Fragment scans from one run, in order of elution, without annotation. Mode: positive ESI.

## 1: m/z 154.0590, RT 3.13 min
No.  ProductMz  rel_int
1  81.0339  1510
2  95.0854  1927
3  119.0436  972
4  121.0458  1059
5  127.0324  2188
6  129.0394  1302
7  135.0740  1129
8  142.9442  1077
9  143.0743  1111
10  154.0596  10000

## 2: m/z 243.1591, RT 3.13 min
No.  ProductMz  rel_int
1  99.0427  7622
2  107.0811  10000
3  149.0962  7134
4  151.1114  6992
5  167.1044  6924
6  173.1381  8394
7  191.1055  7554
8  207.1401  7134
9  209.1534  7271
10  226.1440  7554

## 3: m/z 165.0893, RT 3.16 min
No.  ProductMz  rel_int
1  109.0610  2288
2  111.0590  3228
3  121.1024  2197
4  123.0792  8433
5  124.0517  2781
6  142.9776  2422
7  144.0398  3408
8  147.0811  2734
9  149.0939  2242
10  165.0913  10000

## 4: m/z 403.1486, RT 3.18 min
No.  ProductMz  rel_int
1  113.0699  10000
2  139.0750  2448
3  149.0978  3264
4  171.1375  1895
5  187.0813  2184
6  204.0986  1869
7  213.1548  2343
8  256.1557  1895
9  306.1619  2343
10  351.2735  1947

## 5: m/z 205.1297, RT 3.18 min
No.  ProductMz  rel_int
1  99.0774  2222
2  103.0403  1528
3  124.0450  1643
4  131.0881  1528
5  143.1091  1782
6  149.0258  1689
7  173.0753  2130
8  177.1371  1921
9  187.0868  1643
10  205.1313  10000

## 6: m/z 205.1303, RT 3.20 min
No.  ProductMz  rel_int
1  101.0581  1985
2  117.0722  1221
3  149.0282  1355
4  165.0926  1221
5  169.1209  1488
6  171.0881  1260
7  176.9836  1470
8  178.1142  2939
9  192.0713  1221
10  205.1300  10000

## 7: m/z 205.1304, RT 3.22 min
No.  ProductMz  rel_int
1  102.0659  718
2  133.1080  889
3  137.0614  792
4  143.0916  804
5  147.1171  731
6  157.1248  718
7  169.1227  706
8  189.0882  731
9  195.1723  718
10  205.1292  10000

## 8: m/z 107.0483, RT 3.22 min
No.  ProductMz  rel_int
1  105.0428  964
2  107.0489  10000

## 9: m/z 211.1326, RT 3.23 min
No.  ProductMz  rel_int
1  95.0493  2361
2  95.0869  3074
3  123.1167  1925
4  135.0786  3572
5  137.0265  1925
6  147.1195  2515
7  150.0967  2764
8  163.0381  2174
9  193.1235  2391
10  211.1346  10000

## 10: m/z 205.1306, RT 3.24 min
No.  ProductMz  rel_int
1  95.0835  1151
2  103.0423  759
3  121.0606  737
4  138.1691  840
5  164.0779  806
6  169.1226  782
7  178.1211  1519
8  187.0867  886
9  189.0879  806
10  205.1307  10000

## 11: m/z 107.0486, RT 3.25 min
No.  ProductMz  rel_int
1  92.0567  1174
2  105.0458  1113
3  107.0486  10000

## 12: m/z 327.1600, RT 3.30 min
No.  ProductMz  rel_int
1  99.0431  3774
2  137.0602  3945
3  163.0757  6562
4  177.0541  3606
5  181.0503  3606
6  275.1026  3708
7  295.1341  3945
8  325.1641  3572
9  325.1945  4456
10  327.1629  10000

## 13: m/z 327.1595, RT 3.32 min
No.  ProductMz  rel_int
1  125.0945  6689
2  133.0630  4907
3  137.0597  10000
4  163.0762  7920
5  239.1286  4609
6  291.1908  5020
7  295.1334  4646
8  311.2212  4497
9  325.1976  5649
10  327.1620  7842

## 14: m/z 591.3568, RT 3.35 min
No.  ProductMz  rel_int
1  89.0586  10000
2  133.0858  5312
3  265.1397  7534
4  267.1539  5073
5  293.1397  4590
6  307.1599  6958
7  309.1650  6230
8  349.2054  4734
9  351.1763  5171
10  591.3650  8887

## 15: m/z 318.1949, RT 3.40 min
No.  ProductMz  rel_int
1  89.0599  10000
2  99.0458  3534
3  107.0524  6123
4  113.0562  4914
5  116.9662  3579
6  133.0652  6468
7  133.0845  5000
8  167.0337  4138
9  177.1144  6596
10  316.1806  4613

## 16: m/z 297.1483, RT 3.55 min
No.  ProductMz  rel_int
1  107.0491  5874
2  133.0649  10000
3  134.0695  2729
4  177.0892  2920
5  191.1053  1669
6  211.0762  1597
7  279.1378  1586
8  279.1912  1692
9  280.1433  1431
10  295.1538  1418

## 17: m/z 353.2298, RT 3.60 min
No.  ProductMz  rel_int
1  143.1060  1592
2  163.1220  1211
3  177.0949  1211
4  183.1370  1333
5  208.1718  1061
6  293.1671  1483
7  335.2146  1047
8  351.1758  2788
9  351.2117  4817
10  353.2304  10000

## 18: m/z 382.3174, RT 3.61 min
No.  ProductMz  rel_int
1  137.0569  336
2  156.1349  1054
3  157.1424  605
4  165.0958  340
5  183.1486  10000
6  184.1503  1575
7  194.0903  602
8  199.1302  1226
9  200.1307  317
10  293.1912  504

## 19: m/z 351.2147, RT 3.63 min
No.  ProductMz  rel_int
1  91.0582  925
2  99.0425  1143
3  151.1155  1415
4  177.0917  1404
5  272.1416  947
6  273.1421  914
7  334.2160  1088
8  349.1537  1186
9  349.2009  892
10  351.2133  10000

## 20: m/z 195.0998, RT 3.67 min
No.  ProductMz  rel_int
1  89.0591  3757
2  95.0721  4451
3  101.0922  3989
4  105.0745  4045
5  151.0862  3525
6  162.0661  4163
7  177.1241  4277
8  177.1611  3525
9  179.1113  3469
10  195.1026  10000

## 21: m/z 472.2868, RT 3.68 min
No.  ProductMz  rel_int
1  102.0675  2476
2  117.0948  2671
3  133.0846  10000
4  146.0952  2622
5  155.0980  2864
6  177.1132  9053
7  199.1241  2961
8  212.1404  3228
9  221.1344  2549
10  233.1152  2451

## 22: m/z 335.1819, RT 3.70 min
No.  ProductMz  rel_int
1  89.0594  1171
2  135.0856  1541
3  159.0495  1202
4  221.0713  1125
5  242.1150  1449
6  261.1082  1294
7  299.1550  1155
8  318.1778  1171
9  333.1702  1371
10  335.1820  10000

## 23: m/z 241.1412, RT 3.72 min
No.  ProductMz  rel_int
1  99.0417  2551
2  111.0436  2385
3  153.0866  2406
4  155.1077  2051
5  181.0861  2196
6  183.0959  1632
7  222.1541  2448
8  223.1358  2301
9  223.1555  2051
10  241.1416  10000

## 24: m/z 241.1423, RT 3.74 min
No.  ProductMz  rel_int
1  107.0851  6426
2  159.0671  2786
3  163.1143  2468
4  164.0602  2437
5  178.0618  2468
6  183.1002  6201
7  183.1480  5317
8  205.1265  4336
9  223.1275  3005
10  241.1407  10000

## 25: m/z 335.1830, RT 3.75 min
No.  ProductMz  rel_int
1  135.0810  1794
2  149.1132  1345
3  151.0959  1794
4  153.0867  1794
5  223.1138  1295
6  266.1793  1262
7  289.1490  1262
8  312.1190  1495
9  333.1678  1279
10  335.1825  10000

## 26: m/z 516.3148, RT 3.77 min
No.  ProductMz  rel_int
1  89.0596  8276
2  133.0836  10000
3  137.0568  5220
4  154.1339  4868
5  155.0980  5840
6  177.1101  9648
7  199.1174  8848
8  221.1378  6060
9  243.1512  5488
10  287.0842  6284

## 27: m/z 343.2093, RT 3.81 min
No.  ProductMz  rel_int
1  113.0962  1924
2  137.0927  2085
3  151.0762  1732
4  155.1051  3259
5  163.0730  2012
6  301.1317  1600
7  307.1813  2350
8  309.2077  1556
9  325.2003  2600
10  343.2105  10000

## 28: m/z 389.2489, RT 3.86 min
No.  ProductMz  rel_int
1  135.0781  836
2  156.1041  735
3  179.0820  742
4  205.1378  1052
5  217.1254  742
6  335.2306  715
7  370.1902  762
8  387.1945  809
9  387.2332  4241
10  389.2498  10000

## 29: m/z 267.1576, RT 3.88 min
No.  ProductMz  rel_int
1  91.0524  1656
2  99.0815  1177
3  133.0964  1138
4  135.0833  1423
5  149.1002  1643
6  187.1467  1022
7  191.1439  1345
8  209.1549  1190
9  233.1557  1190
10  267.1552  10000

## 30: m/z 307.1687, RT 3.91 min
No.  ProductMz  rel_int
1  107.0505  7967
2  121.0629  5465
3  131.0495  10000
4  165.0880  4832
5  173.0951  6271
6  213.1253  7710
7  247.1741  4874
8  273.1865  4789
9  291.1941  6271
10  305.1674  5000

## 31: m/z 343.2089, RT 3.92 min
No.  ProductMz  rel_int
1  95.0826  2200
2  137.0969  2561
3  167.1038  1840
4  173.1148  2360
5  202.1076  2400
6  256.8246  2620
7  295.0740  1780
8  309.2038  4021
9  325.1970  1860
10  343.2095  10000

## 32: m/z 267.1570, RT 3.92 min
No.  ProductMz  rel_int
1  95.0495  1061
2  170.0575  1494
3  181.1150  1311
4  185.1207  2084
5  206.0956  1821
6  209.1539  1743
7  221.1584  1114
8  231.1401  1364
9  265.1976  1245
10  267.1575  10000

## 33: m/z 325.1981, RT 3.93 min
No.  ProductMz  rel_int
1  109.1025  4143
2  137.0550  3665
3  143.0978  4741
4  169.0841  3386
5  249.1505  3586
6  285.2827  3306
7  290.1768  4463
8  307.1916  6934
9  323.1782  4900
10  325.2025  10000

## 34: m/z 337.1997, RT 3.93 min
No.  ProductMz  rel_int
1  127.1128  2186
2  151.0764  1509
3  202.1042  2708
4  243.1454  1644
5  251.0778  1470
6  263.2071  1683
7  319.1433  1896
8  321.1653  1915
9  335.1823  2360
10  337.1978  10000

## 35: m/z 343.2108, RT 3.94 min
No.  ProductMz  rel_int
1  95.0856  2603
2  125.0946  2761
3  131.0873  2081
4  143.1036  4028
5  147.0784  2104
6  167.0705  2534
7  181.0506  2444
8  309.2060  2262
9  325.2105  2217
10  343.2073  10000

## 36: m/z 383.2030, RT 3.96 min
No.  ProductMz  rel_int
1  123.0415  7227
2  133.0890  5723
3  151.0373  5317
4  179.1007  5088
5  183.1030  5435
6  367.2222  5781
7  367.2535  5317
8  381.1870  10000
9  381.2194  5435
10  383.2023  9307

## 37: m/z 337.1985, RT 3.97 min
No.  ProductMz  rel_int
1  105.0722  1255
2  189.1292  754
3  203.1104  1000
4  209.1500  693
5  301.2272  1149
6  318.1661  789
7  321.1649  1009
8  321.2108  710
9  335.1819  1772
10  337.1958  10000

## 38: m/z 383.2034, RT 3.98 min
No.  ProductMz  rel_int
1  99.0399  4873
2  127.1124  4260
3  183.1513  3899
4  207.1032  3538
5  223.0693  3538
6  233.1716  4116
7  283.1866  3718
8  367.2696  4043
9  381.1876  10000
10  383.2024  9062

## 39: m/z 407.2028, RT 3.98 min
No.  ProductMz  rel_int
1  149.0966  2739
2  225.1038  2290
3  251.1251  3579
4  259.2100  2045
5  328.1954  2107
6  372.2614  1779
7  391.2107  1902
8  405.2330  2678
9  405.2749  4009
10  407.2045  10000

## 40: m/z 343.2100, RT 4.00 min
No.  ProductMz  rel_int
1  93.0685  4316
2  151.1114  4067
3  181.0493  5020
4  185.1150  4482
5  291.1864  4192
6  307.1852  9214
7  313.1759  4026
8  327.1767  4233
9  327.2117  3735
10  343.2054  10000

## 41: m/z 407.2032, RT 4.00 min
No.  ProductMz  rel_int
1  164.1059  1997
2  165.0904  1892
3  251.1288  4480
4  263.1195  1875
5  373.1974  1719
6  387.2298  2065
7  405.1888  2551
8  405.2235  2605
9  405.2487  2084
10  407.2002  10000

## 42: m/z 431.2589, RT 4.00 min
No.  ProductMz  rel_int
1  113.0644  1111
2  121.0693  1720
3  151.1201  1126
4  249.1104  2238
5  249.1445  1400
6  257.0982  1202
7  378.2789  1735
8  379.2448  1400
9  397.2290  1416
10  431.2599  10000

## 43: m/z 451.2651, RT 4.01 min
No.  ProductMz  rel_int
1  89.0587  1702
2  127.1097  1135
3  191.1044  1157
4  199.1247  1146
5  223.1017  1490
6  251.1300  1235
7  415.2158  1135
8  434.2841  1501
9  449.2482  2559
10  451.2645  10000

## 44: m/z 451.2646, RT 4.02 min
No.  ProductMz  rel_int
1  89.0628  1544
2  109.0981  950
3  127.0754  992
4  127.1096  814
5  133.0845  942
6  249.1123  840
7  280.1621  806
8  433.2490  1086
9  449.2460  2103
10  451.2648  10000

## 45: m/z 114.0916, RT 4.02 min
No.  ProductMz  rel_int
1  113.0707  1395
2  113.0966  1232
3  113.9646  640
4  114.0905  10000

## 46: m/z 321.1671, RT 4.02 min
No.  ProductMz  rel_int
1  109.1002  4009
2  123.1188  2686
3  127.1126  2686
4  169.0501  3223
5  185.1378  2769
6  207.1329  3843
7  295.2133  3223
8  303.2362  4009
9  305.2150  3389
10  321.1657  10000

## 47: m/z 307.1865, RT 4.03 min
No.  ProductMz  rel_int
1  109.0633  10000
2  123.0809  8223
3  165.1278  4417
4  193.0587  3857
5  203.0691  4111
6  233.1480  3960
7  289.1728  5991
8  290.2084  5229
9  291.2033  6094
10  307.1867  8682

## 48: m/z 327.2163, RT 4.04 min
No.  ProductMz  rel_int
1  95.0497  9759
2  137.0568  9922
3  155.1057  8243
4  163.0763  7684
5  199.1502  8724
6  209.1230  9681
7  267.1581  7762
8  285.2876  10000
9  307.1905  7924
10  309.1671  8400

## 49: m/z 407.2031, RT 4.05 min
No.  ProductMz  rel_int
1  127.1075  3210
2  163.0433  3333
3  168.1108  2600
4  196.1234  2539
5  201.1218  2385
6  218.1236  2446
7  231.1169  2568
8  347.1819  2600
9  405.2293  3884
10  407.1991  10000

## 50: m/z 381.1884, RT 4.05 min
No.  ProductMz  rel_int
1  109.0672  3088
2  151.1081  3167
3  167.0720  4324
4  196.0872  3088
5  208.1339  3513
6  281.1318  4595
7  347.1859  5444
8  349.2608  3127
9  379.2057  6836
10  381.1893  10000

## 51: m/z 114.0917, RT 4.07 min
No.  ProductMz  rel_int
1  87.0956  1946
2  114.0909  10000

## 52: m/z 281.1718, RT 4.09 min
No.  ProductMz  rel_int
1  107.0460  10000
2  149.0195  3880
3  155.0989  3646
4  165.0906  3880
5  220.1365  3646
6  223.1026  3692
7  245.1511  5420
8  263.1704  4066
9  279.1595  3786
10  281.1679  4674

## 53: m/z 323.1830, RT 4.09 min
No.  ProductMz  rel_int
1  107.0851  4187
2  109.0623  7192
3  137.0940  7783
4  239.1053  4285
5  239.1852  4041
6  249.1841  5122
7  289.1772  5762
8  307.1871  4531
9  321.1682  10000
10  323.1812  7046

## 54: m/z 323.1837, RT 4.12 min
No.  ProductMz  rel_int
1  138.0313  4934
2  177.0880  6235
3  233.1512  6621
4  247.1678  7729
5  265.1877  5000
6  289.1802  6362
7  307.1472  5322
8  321.1684  9805
9  321.2011  10000
10  323.1800  6753

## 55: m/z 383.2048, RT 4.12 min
No.  ProductMz  rel_int
1  99.0446  10000
2  127.0746  5024
3  131.0654  3555
4  279.1020  4268
5  349.2071  3733
6  363.1853  7690
7  363.2480  3823
8  381.1872  4089
9  381.2366  3645
10  383.2084  7822

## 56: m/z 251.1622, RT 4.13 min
No.  ProductMz  rel_int
1  99.0814  1091
2  107.0863  1017
3  145.1068  1177
4  147.1184  1201
5  153.1260  1410
6  164.1117  1544
7  175.1118  1066
8  194.0801  1054
9  233.1594  1250
10  251.1619  10000

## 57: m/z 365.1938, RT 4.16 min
No.  ProductMz  rel_int
1  122.0691  2732
2  161.1390  2379
3  189.1264  3313
4  195.1271  2732
5  197.0863  2605
6  207.1004  2830
7  210.1268  2573
8  222.1173  2605
9  363.2076  4309
10  365.1963  10000

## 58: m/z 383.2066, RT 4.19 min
No.  ProductMz  rel_int
1  109.0256  5342
2  136.0787  8218
3  155.1054  7056
4  277.1757  5342
5  280.1093  5273
6  323.0930  7944
7  327.2452  7876
8  359.7122  5342
9  381.2820  7329
10  383.2048  10000

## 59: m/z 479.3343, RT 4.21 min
No.  ProductMz  rel_int
1  89.0572  938
2  249.1429  992
3  251.1620  10000
4  252.1671  1685
5  253.1672  966
6  291.1899  1038
7  441.2917  1147
8  459.2435  947
9  477.2357  1248
10  477.2846  1238

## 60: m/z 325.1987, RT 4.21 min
No.  ProductMz  rel_int
1  127.1119  3442
2  135.0800  4138
3  141.0891  3552
4  149.0923  3772
5  167.1088  3113
6  189.1098  5493
7  289.1825  6558
8  307.1900  10000
9  309.1640  3809
10  323.2152  3479

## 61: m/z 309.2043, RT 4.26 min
No.  ProductMz  rel_int
1  119.0870  6040
2  128.0805  5908
3  133.1018  6753
4  149.0953  7144
5  215.1433  7598
6  275.1941  6494
7  286.0918  5713
8  291.1926  6167
9  293.2084  10000
10  309.2036  9351

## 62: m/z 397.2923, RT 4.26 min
No.  ProductMz  rel_int
1  107.0821  8657
2  121.0993  7451
3  147.0785  7583
4  147.1171  8120
5  161.1289  8257
6  243.2114  9194
7  343.2625  9600
8  379.2821  8525
9  381.2588  10000
10  395.2366  9126

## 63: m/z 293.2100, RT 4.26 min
No.  ProductMz  rel_int
1  109.0650  10000
2  109.1016  8482
3  133.0861  9162
4  135.0439  7572
5  149.1312  8331
6  202.1039  7802
7  208.1040  8257
8  209.1183  9618
9  275.2010  8106
10  293.2134  7650

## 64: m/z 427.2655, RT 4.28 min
No.  ProductMz  rel_int
1  125.0589  2808
2  133.1018  3352
3  196.0648  3079
4  207.1337  4333
5  225.0839  2344
6  324.1393  2289
7  357.2604  2289
8  393.2293  2371
9  393.2672  4688
10  427.2696  10000

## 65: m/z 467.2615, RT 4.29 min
No.  ProductMz  rel_int
1  101.0615  4011
2  107.0836  3162
3  209.1653  2734
4  223.1048  3252
5  251.1242  8022
6  267.1512  5439
7  307.1541  4863
8  465.2422  10000
9  465.2731  3374
10  467.2624  8086

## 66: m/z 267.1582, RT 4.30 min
No.  ProductMz  rel_int
1  121.1002  2406
2  137.0954  2615
3  147.0811  1674
4  155.0659  2825
5  165.0600  2051
6  209.1167  1715
7  231.1415  2260
8  250.1398  1758
9  261.1404  1653
10  267.1558  10000

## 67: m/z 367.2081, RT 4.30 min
No.  ProductMz  rel_int
1  100.0495  1306
2  159.0797  1152
3  227.1227  1306
4  259.1940  1274
5  277.2156  1351
6  292.1647  1643
7  349.2059  1274
8  365.1890  1567
9  365.2334  1904
10  367.2055  10000

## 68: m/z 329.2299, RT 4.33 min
No.  ProductMz  rel_int
1  95.0855  1526
2  123.0770  1566
3  144.1398  2196
4  147.1123  1205
5  157.1064  1098
6  188.1297  1191
7  275.2042  1218
8  293.2051  1553
9  327.2136  1874
10  329.2277  10000

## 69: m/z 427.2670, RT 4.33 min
No.  ProductMz  rel_int
1  117.0923  10000
2  125.0926  5581
3  161.1348  5317
4  172.0516  6104
5  175.1332  8579
6  210.1497  5527
7  251.1752  6421
8  324.1362  5947
9  373.1324  5737
10  385.1515  5366

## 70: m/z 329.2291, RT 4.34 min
No.  ProductMz  rel_int
1  95.0836  1322
2  147.1189  1215
3  153.0878  891
4  157.0874  891
5  159.1122  1136
6  275.2025  989
7  277.2119  1077
8  295.2263  1009
9  327.2131  960
10  329.2291  10000

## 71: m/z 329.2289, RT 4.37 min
No.  ProductMz  rel_int
1  149.0929  1855
2  243.1059  1364
3  277.2160  1389
4  293.2085  1780
5  295.1883  1288
6  295.2307  2172
7  309.2000  1364
8  310.2179  1427
9  327.2136  1451
10  329.2301  10000

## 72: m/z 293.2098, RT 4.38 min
No.  ProductMz  rel_int
1  95.0468  5752
2  135.1156  6812
3  167.1073  5249
4  171.1271  5312
5  208.0827  4875
6  251.1141  6123
7  277.1393  6187
8  277.2176  6938
9  291.1527  6562
10  293.2137  10000

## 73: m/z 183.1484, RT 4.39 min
No.  ProductMz  rel_int
1  97.9684  567
2  121.1035  567
3  141.9570  1157
4  156.1384  10000
5  157.1401  2118
6  159.9659  795
7  165.0910  662
8  173.0831  583
9  181.1041  724
10  183.1475  9292

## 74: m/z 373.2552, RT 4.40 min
No.  ProductMz  rel_int
1  109.1075  595
2  121.1044  630
3  161.1388  630
4  165.0216  637
5  167.1044  1050
6  183.1036  630
7  223.1731  553
8  237.1541  764
9  371.2348  1218
10  373.2573  10000

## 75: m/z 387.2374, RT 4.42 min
No.  ProductMz  rel_int
1  111.0799  2871
2  125.0978  3291
3  321.1992  2903
4  330.1576  3774
5  331.1481  2710
6  369.2205  3936
7  369.2617  3547
8  385.1827  2839
9  385.2619  4485
10  387.2355  10000

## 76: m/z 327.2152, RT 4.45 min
No.  ProductMz  rel_int
1  95.0836  1465
2  103.0687  1066
3  109.0651  2021
4  121.0991  1501
5  133.1026  1114
6  139.1123  1440
7  149.0998  1416
8  283.2458  1089
9  293.2096  1768
10  327.2137  10000

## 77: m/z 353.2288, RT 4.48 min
No.  ProductMz  rel_int
1  117.0713  689
2  127.0736  620
3  157.0997  801
4  175.1080  695
5  192.1372  589
6  195.1189  726
7  275.2029  707
8  335.2824  689
9  351.2154  1177
10  353.2301  10000

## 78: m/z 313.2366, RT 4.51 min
No.  ProductMz  rel_int
1  113.0983  1699
2  155.1035  2749
3  259.2069  1615
4  275.2019  1841
5  277.2177  2224
6  279.2092  2111
7  295.1308  10000
8  295.2273  4221
9  296.1377  2053
10  313.2335  6812

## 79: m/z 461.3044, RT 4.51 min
No.  ProductMz  rel_int
1  99.0470  710
2  133.1070  627
3  243.1492  731
4  245.1434  710
5  247.1709  648
6  425.2466  813
7  443.2368  875
8  459.2339  758
9  459.2904  1075
10  461.3098  10000

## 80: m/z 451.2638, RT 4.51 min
No.  ProductMz  rel_int
1  107.0843  1127
2  149.0282  862
3  185.1232  862
4  191.1041  1072
5  194.1155  873
6  251.1207  1536
7  319.1451  1160
8  435.2719  928
9  449.2488  4851
10  451.2659  10000

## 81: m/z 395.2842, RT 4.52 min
No.  ProductMz  rel_int
1  151.1107  6431
2  175.0336  7241
3  201.1639  5620
4  205.1296  6162
5  239.1506  5298
6  245.1116  8755
7  377.2864  9512
8  378.2793  5894
9  393.2216  10000
10  395.2845  8540

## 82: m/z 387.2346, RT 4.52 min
No.  ProductMz  rel_int
1  123.0814  3491
2  142.0921  2988
3  155.1028  2598
4  199.1473  2876
5  206.1244  2849
6  351.2064  2793
7  351.2461  3018
8  385.2191  2876
9  385.2883  4275
10  387.2347  10000

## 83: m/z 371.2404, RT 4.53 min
No.  ProductMz  rel_int
1  144.1137  931
2  201.1190  897
3  249.1598  919
4  271.1094  886
5  279.1121  886
6  349.1346  919
7  368.1319  988
8  369.2679  862
9  369.3035  1759
10  371.2399  10000

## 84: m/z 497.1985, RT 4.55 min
No.  ProductMz  rel_int
1  117.0660  898
2  133.0981  1045
3  157.1011  1572
4  175.1122  1581
5  247.0898  881
6  377.1520  1693
7  437.1738  1511
8  481.2701  924
9  495.2810  1071
10  497.2007  10000

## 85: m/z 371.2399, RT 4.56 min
No.  ProductMz  rel_int
1  93.0725  871
2  143.1004  1011
3  175.1064  1057
4  291.1970  929
5  335.2172  1173
6  340.1405  883
7  351.2188  1161
8  353.1908  917
9  369.1445  941
10  371.2416  10000

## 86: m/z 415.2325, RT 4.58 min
No.  ProductMz  rel_int
1  97.0982  6036
2  111.0764  7104
3  125.0955  7046
4  128.0710  7423
5  171.1029  10000
6  175.1110  8932
7  181.0427  6541
8  235.1309  8299
9  236.1358  7673
10  245.1344  6036

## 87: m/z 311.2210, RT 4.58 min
No.  ProductMz  rel_int
1  99.0455  6860
2  107.0857  5835
3  133.1027  4902
4  183.1025  5439
5  275.2017  7744
6  276.1986  5933
7  291.1966  7842
8  292.1915  5049
9  293.2083  8823
10  311.2182  10000

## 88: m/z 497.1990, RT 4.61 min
No.  ProductMz  rel_int
1  127.0717  1088
2  133.0834  900
3  133.1022  1129
4  292.2426  884
5  377.1533  917
6  437.1755  2046
7  481.3256  1080
8  483.3583  1146
9  495.3075  1317
10  497.1975  10000

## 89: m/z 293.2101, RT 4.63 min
No.  ProductMz  rel_int
1  99.0423  8541
2  107.0490  8175
3  107.0850  6787
4  121.1000  8394
5  123.0384  10000
6  147.0833  8974
7  149.0964  7225
8  183.1012  8907
9  193.1279  6787
10  235.1311  8246

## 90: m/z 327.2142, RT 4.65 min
No.  ProductMz  rel_int
1  153.0880  1646
2  179.1075  1736
3  193.1198  2522
4  211.1330  1896
5  275.1963  1949
6  291.1931  4150
7  293.2103  4849
8  310.2043  1753
9  311.2187  2468
10  327.2126  10000

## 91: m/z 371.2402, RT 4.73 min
No.  ProductMz  rel_int
1  137.0962  1259
2  151.1104  1294
3  172.1376  1188
4  211.1328  1412
5  351.9182  977
6  352.2167  988
7  353.2369  1165
8  355.2412  1129
9  369.2200  1071
10  371.2398  10000

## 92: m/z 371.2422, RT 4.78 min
No.  ProductMz  rel_int
1  109.1023  4563
2  111.0772  3967
3  199.1335  4404
4  211.1393  5117
5  229.1436  4602
6  230.1450  3928
7  243.1682  3928
8  255.1576  3691
9  351.2499  3967
10  371.2387  10000

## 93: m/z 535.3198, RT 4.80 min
No.  ProductMz  rel_int
1  157.0975  1603
2  251.1269  2113
3  267.1607  1895
4  283.1503  1713
5  318.1672  1731
6  378.1918  1676
7  517.3033  3752
8  532.3384  1968
9  533.3052  4136
10  535.3245  10000

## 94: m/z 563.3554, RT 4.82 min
No.  ProductMz  rel_int
1  183.1121  1064
2  201.1246  2107
3  261.1500  2008
4  293.1598  1123
5  363.2112  1083
6  441.2081  2058
7  449.2837  1898
8  544.2877  1342
9  561.3380  3220
10  563.3529  10000

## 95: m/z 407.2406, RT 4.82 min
No.  ProductMz  rel_int
1  101.0601  2852
2  167.1068  2883
3  245.1309  2423
4  247.1645  2271
5  307.1505  2332
6  321.1846  2852
7  349.1972  2668
8  405.2261  4080
9  405.2611  3191
10  407.2428  10000

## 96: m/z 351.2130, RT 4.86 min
No.  ProductMz  rel_int
1  119.0857  2347
2  155.1414  2896
3  157.0973  3018
4  243.1490  2408
5  257.1873  2408
6  324.1378  2529
7  335.2781  2773
8  344.2220  2590
9  349.2018  3840
10  351.2125  10000

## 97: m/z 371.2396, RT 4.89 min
No.  ProductMz  rel_int
1  133.1046  989
2  159.1157  884
3  165.0904  791
4  168.1404  812
5  195.0984  957
6  319.2013  874
7  353.2252  1051
8  355.2190  1020
9  369.2268  843
10  371.2401  10000

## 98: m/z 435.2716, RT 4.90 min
No.  ProductMz  rel_int
1  155.1425  640
2  209.1147  597
3  229.1402  827
4  247.1232  728
5  319.1862  1680
6  399.2270  1070
7  417.2650  840
8  433.2124  585
9  433.2574  2034
10  435.2717  10000

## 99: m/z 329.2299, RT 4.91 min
No.  ProductMz  rel_int
1  121.0987  3843
2  125.0961  4585
3  138.1037  4890
4  145.1010  6025
5  175.1477  4148
6  193.1255  3799
7  251.2382  4585
8  275.2021  4324
9  327.2164  4629
10  329.2301  10000

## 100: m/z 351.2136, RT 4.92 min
No.  ProductMz  rel_int
1  107.0872  4128
2  155.1407  4189
3  177.0895  2661
4  177.1159  2477
5  195.1243  3303
6  317.2118  2416
7  333.2082  2935
8  335.2138  2935
9  349.1967  8379
10  351.2111  10000

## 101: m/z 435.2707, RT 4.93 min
No.  ProductMz  rel_int
1  155.1447  1206
2  227.1258  992
3  232.1234  559
4  291.1536  452
5  319.1898  875
6  337.2208  517
7  399.2525  540
8  417.2575  656
9  433.2568  1797
10  435.2718  10000

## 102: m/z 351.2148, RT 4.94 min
No.  ProductMz  rel_int
1  85.1032  1851
2  170.0573  1664
3  177.1129  1794
4  195.1215  2242
5  293.1338  1626
6  298.1586  1682
7  305.2180  2037
8  333.2558  3906
9  349.1987  5684
10  351.2124  10000

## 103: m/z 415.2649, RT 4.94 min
No.  ProductMz  rel_int
1  99.0418  2305
2  125.0953  1220
3  155.1042  1398
4  227.1267  5278
5  229.1416  1970
6  245.1352  1439
7  379.2500  1522
8  397.2238  1355
9  399.2350  5254
10  415.2660  10000

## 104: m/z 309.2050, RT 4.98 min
No.  ProductMz  rel_int
1  99.0775  5722
2  107.0893  4715
3  123.0404  6225
4  151.1179  6353
5  207.1061  5975
6  217.1177  7547
7  275.1941  5850
8  290.1794  5913
9  291.1949  10000
10  307.1908  8557

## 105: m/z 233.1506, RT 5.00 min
No.  ProductMz  rel_int
1  87.0455  815
2  125.0946  789
3  127.1157  840
4  155.0832  965
5  172.0977  2192
6  178.0725  852
7  183.0842  777
8  187.0707  890
9  198.2256  789
10  233.1522  10000

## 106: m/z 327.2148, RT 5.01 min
No.  ProductMz  rel_int
1  109.0651  2457
2  123.0787  2334
3  125.0957  3513
4  155.1062  2137
5  289.1860  3047
6  293.2085  2654
7  307.1841  2874
8  308.2248  2507
9  309.2039  2285
10  327.2131  10000

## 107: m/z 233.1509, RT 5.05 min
No.  ProductMz  rel_int
1  93.0710  3687
2  115.0796  2448
3  123.0418  1813
4  170.0600  1993
5  172.0937  3474
6  182.1116  1782
7  210.0691  1813
8  222.0834  1813
9  223.1228  2054
10  233.1491  10000

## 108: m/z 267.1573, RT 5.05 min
No.  ProductMz  rel_int
1  121.1023  1815
2  122.1064  3306
3  125.0612  1924
4  186.1092  1843
5  187.1077  2168
6  196.1150  1979
7  220.1719  1815
8  235.1074  1979
9  256.1049  2168
10  267.1573  10000

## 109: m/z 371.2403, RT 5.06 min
No.  ProductMz  rel_int
1  107.0543  878
2  135.0879  1207
3  185.0909  1049
4  211.0991  1049
5  226.1470  1024
6  229.0984  878
7  240.1701  1036
8  355.2243  927
9  369.3008  1146
10  371.2405  10000

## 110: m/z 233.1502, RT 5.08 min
No.  ProductMz  rel_int
1  87.0428  3264
2  95.0468  3213
3  125.0990  3679
4  164.0276  3213
5  172.0952  10000
6  188.1408  3472
7  197.0936  3887
8  198.2171  3420
9  222.0817  4404
10  233.1496  7979

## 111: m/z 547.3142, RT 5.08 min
No.  ProductMz  rel_int
1  227.1249  7074
2  231.1169  7111
3  291.1835  3450
4  347.1482  3484
5  349.1680  3589
6  359.2024  3659
7  511.2875  4669
8  529.2982  6935
9  545.3231  6134
10  545.3586  10000

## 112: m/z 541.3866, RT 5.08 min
No.  ProductMz  rel_int
1  107.0852  9337
2  123.0801  7811
3  125.0970  8474
4  143.1080  7155
5  279.2018  7088
6  309.1457  7088
7  485.3281  7349
8  488.3424  6954
9  539.2130  9665
10  539.3096  10000

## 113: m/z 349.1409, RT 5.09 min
No.  ProductMz  rel_int
1  95.0527  6971
2  137.0639  4799
3  227.1380  4856
4  228.1789  4741
5  301.1428  5144
6  331.1931  5198
7  331.2219  4684
8  333.2151  8569
9  347.2178  4856
10  349.1388  10000

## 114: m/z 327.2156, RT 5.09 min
No.  ProductMz  rel_int
1  95.0857  9546
2  127.1078  9180
3  237.1606  7637
4  273.1857  7998
5  280.1996  8999
6  285.2792  10000
7  291.1943  8452
8  292.2018  8999
9  307.1910  8726
10  309.1473  9907

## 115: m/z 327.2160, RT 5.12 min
No.  ProductMz  rel_int
1  121.1008  8843
2  133.1013  7686
3  147.0787  7520
4  175.1125  7520
5  179.1065  10000
6  193.1247  8267
7  263.1988  8428
8  273.2058  8428
9  293.2100  7437
10  309.2048  9258

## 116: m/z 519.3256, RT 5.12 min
No.  ProductMz  rel_int
1  176.1227  1615
2  203.1400  1556
3  324.2827  1971
4  342.2952  1366
5  360.3086  2791
6  367.1662  1331
7  501.3158  2363
8  503.3346  2019
9  517.3054  2922
10  519.3290  10000

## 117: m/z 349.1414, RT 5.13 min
No.  ProductMz  rel_int
1  155.1047  2984
2  177.2008  3228
3  181.1177  3123
4  199.1307  2984
5  226.1293  2877
6  331.1902  3509
7  332.2056  2948
8  333.2006  3545
9  347.1830  7686
10  349.1432  10000

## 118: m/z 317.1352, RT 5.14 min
No.  ProductMz  rel_int
1  147.0835  1833
2  162.0852  1390
3  168.1444  1525
4  191.1771  1351
5  237.1972  1409
6  238.1412  1544
7  268.1227  1641
8  289.1584  1409
9  306.6982  1371
10  317.1357  10000

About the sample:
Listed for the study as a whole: Homo sapiens, environmental samples
Acquired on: maXis
Preparation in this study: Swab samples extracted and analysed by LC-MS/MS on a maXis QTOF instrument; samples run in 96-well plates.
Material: house floor surface
Data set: Amazon skin and environmental samples
Repository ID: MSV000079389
